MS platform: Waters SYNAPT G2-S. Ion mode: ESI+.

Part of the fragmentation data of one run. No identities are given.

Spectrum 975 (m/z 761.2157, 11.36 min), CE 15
147.066:686 148.066:134 149.044:151 149.063:120 221.084:407 222.083:135 223.082:113 226.122:113 267.998:109 268.996:270 281.050:999 282.050:609 283.044:393 283.055:368 284.043:243 325.185:111 326.982:220 327.968:135 328.970:145 341.017:318 342.017:446 343.010:257 343.017:238 345.013:110 355.068:254 415.034:128 416.044:144 417.038:254 418.042:149 431.085:187 505.102:131 506.105:160 693.770:133 706.096:108 734.375:150 761.218:202

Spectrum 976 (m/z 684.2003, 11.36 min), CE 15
147.064:90 147.069:81 149.044:51 207.027:81 207.032:257 209.027:45 221.086:446 222.085:60 266.993:84 266.999:181 268.991:74 281.051:205 282.050:132 324.986:99 341.017:999 342.016:200 342.022:83 343.015:174 355.070:416 356.065:48 357.065:73 400.984:79 429.087:507 430.088:214 431.083:71 431.092:54 432.086:44 541.267:40 684.202:146

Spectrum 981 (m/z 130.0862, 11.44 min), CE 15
113.103:999

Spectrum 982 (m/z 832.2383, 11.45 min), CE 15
147.066:160 149.045:41 207.033:181 221.084:488 222.084:104 266.998:282 281.050:887 282.051:198 283.047:106 326.967:126 327.966:41 341.018:228 342.016:93 355.068:999 356.070:319 357.067:184 400.985:117 401.984:50 415.039:108 429.091:58 430.088:42 503.106:54 832.241:144

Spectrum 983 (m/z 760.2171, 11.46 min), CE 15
147.065:148 147.071:76 148.068:106 207.030:116 207.035:66 208.034:80 221.084:436 222.085:119 223.083:137 266.998:66 281.051:999 282.048:331 282.054:230 283.049:465 284.045:80 326.968:154 327.966:57 328.960:83 341.017:415 342.017:209 343.014:312 355.069:133 356.069:126 357.063:87 358.064:60 401.984:72 415.039:118 416.032:128 417.038:82 429.087:109 430.082:82 431.084:139 503.109:90 504.106:85 505.102:154 760.209:259

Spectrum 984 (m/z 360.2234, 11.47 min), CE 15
105.067:67 120.076:60 128.036:68 128.041:151 129.102:999 130.104:93 134.095:68 136.061:123 137.074:65 145.063:221 146.063:603 146.150:77 149.021:93 149.109:82 153.102:83 154.085:75 174.102:65 177.142:57 195.111:58 196.112:70 210.099:75 212.137:60 217.995:108 230.151:206 240.272:73 268.297:606 269.305:70 269.310:201 281.165:73 283.179:152 285.149:57 296.079:62 299.245:63 325.182:68 327.960:60 342.282:118

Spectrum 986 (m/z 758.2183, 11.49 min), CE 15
147.066:251 149.044:77 207.032:160 221.084:329 222.085:73 266.999:112 281.051:999 282.052:323 283.049:130 326.966:155 341.018:515 342.013:74 342.022:57 343.010:52 355.068:166 356.070:101 415.028:78 415.036:107 416.038:62 417.035:58 429.089:195 431.088:49 503.105:165 504.104:90 505.109:53 758.213:106 758.228:46

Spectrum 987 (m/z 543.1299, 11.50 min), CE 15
113.073:188 124.998:99 136.066:190 136.074:196 147.041:86 162.831:89 172.057:104 176.056:165 178.142:150 181.043:124 182.090:99 203.123:130 213.129:91 225.174:127 236.088:112 294.153:126 329.822:104 344.212:89 394.174:114 411.061:104 412.091:97 451.156:104 455.793:480 470.290:119 475.225:117 476.229:147 486.206:91 501.307:89 514.257:185 514.266:181 517.374:124 520.783:114 535.767:97 535.951:190 543.123:820 543.134:999

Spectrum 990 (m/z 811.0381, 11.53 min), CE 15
120.081:447 129.098:281 136.075:291 152.109:437 167.080:341 169.097:346 171.112:391 226.154:306 464.763:346 490.236:346 615.264:326 629.334:356 687.278:346 694.248:311 694.470:572 710.035:346 713.348:397 743.591:662 750.409:377 751.736:316 753.486:301 756.401:326 761.707:567 764.364:367 767.604:371 785.345:291 792.860:351 797.611:999 799.279:823 800.759:387 802.930:557 803.690:452 803.923:472 805.429:306 808.885:477 809.394:336

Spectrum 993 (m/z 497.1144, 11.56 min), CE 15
119.034:49 131.046:50 136.062:999 137.064:117 142.087:122 159.063:67 184.096:41 185.039:52 261.124:56 293.097:94 348.071:83 428.037:80 437.148:146 437.155:79

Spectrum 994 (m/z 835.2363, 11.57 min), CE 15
147.065:281 180.076:92 207.030:164 209.031:108 212.841:104 221.085:716 222.086:94 223.082:245 224.087:102 266.996:96 267.003:267 268.995:308 281.052:999 282.048:189 282.054:313 283.048:562 284.047:178 299.061:124 341.020:334 342.019:254 343.013:208 344.025:102 345.016:107 355.069:848 356.069:702 357.064:949 357.071:444 358.066:416 359.067:112 401.984:95 416.030:101 417.035:126 796.116:89 826.679:95 827.729:92 835.239:537

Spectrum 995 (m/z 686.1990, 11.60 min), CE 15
147.066:137 147.071:142 207.027:239 207.033:495 221.084:465 222.079:269 222.086:159 223.079:167 266.996:134 267.001:452 267.994:154 268.001:229 268.995:216 281.053:138 324.990:319 325.988:200 341.014:347 341.022:512 342.016:999 343.017:626 345.011:302 355.068:520 356.069:476 357.072:445 361.027:149 401.988:169 402.977:196 429.085:161 430.091:752 431.088:608 433.079:249 603.295:246 629.182:290 639.891:133 686.192:275 686.208:169
